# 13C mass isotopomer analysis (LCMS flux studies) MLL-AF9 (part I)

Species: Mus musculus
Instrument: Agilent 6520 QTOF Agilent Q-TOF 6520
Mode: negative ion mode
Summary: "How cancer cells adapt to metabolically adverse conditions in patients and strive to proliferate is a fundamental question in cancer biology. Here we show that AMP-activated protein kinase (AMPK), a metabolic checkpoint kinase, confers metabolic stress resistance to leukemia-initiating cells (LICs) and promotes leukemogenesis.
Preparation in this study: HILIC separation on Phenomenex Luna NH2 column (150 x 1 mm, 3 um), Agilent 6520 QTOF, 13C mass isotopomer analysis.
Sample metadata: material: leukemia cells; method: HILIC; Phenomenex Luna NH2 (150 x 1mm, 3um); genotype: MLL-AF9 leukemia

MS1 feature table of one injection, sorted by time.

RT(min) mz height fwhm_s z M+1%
8.12 312.907 2.4e3 23 - -
8.12 210.931 1.8e3 26 - -
8.12 831.580 1.5e3 78 - -
8.12 838.528 1.4e3 13 - -
8.12 878.596 1.2e3 22 - -
8.14 368.245 2.4e3 108 - -
8.14 215.035 1.5e3 6 - -
8.14 632.512 1.2e3 38 - -
8.16 801.566 1.5e3 88 - -
8.16 515.279 1.3e3 23 - -
8.17 849.634 2.8e3 27 - -
8.17 852.604 2.2e3 82 - -
8.17 330.081 1.6e3 32 - -
8.17 688.607 1.2e3 15 1 50
8.17 259.920 1.2e3 27 - -
8.19 661.533 4.7e3 92 - -
8.21 821.635 2.5e3 180 - -
8.21 766.541 2.3e3 102 - -
8.21 289.059 1.7e3 25 - -
8.21 348.952 1.6e3 15 - -
8.21 671.467 1.5e3 51 - -
8.21 388.131 1.4e3 18 - -
8.22 849.615 2.7e3 5 - -
8.22 702.530 2.4e3 74 - -
8.22 983.568 2.4e3 26 - -
8.22 269.978 2.1e3 32 - -
8.22 171.138 1.7e3 52 - -
8.22 271.973 1.5e3 7 - -
8.24 700.505 1.3e3 87 - -
8.24 280.980 1.2e3 35 - -
8.26 392.960 1.3e3 20 - -
8.26 817.569 1.2e3 7 - -
8.27 257.924 1.6e3 43 - -
8.27 395.274 1.5e3 115 - -
8.27 933.553 1.3e3 27 - -
8.27 756.542 1.3e3 18 - -
8.27 146.866 1.3e3 64 - -
8.27 734.518 1.2e3 21 - -
8.27 402.967 1.2e3 15 - -
8.29 785.517 4.0e3 47 - -
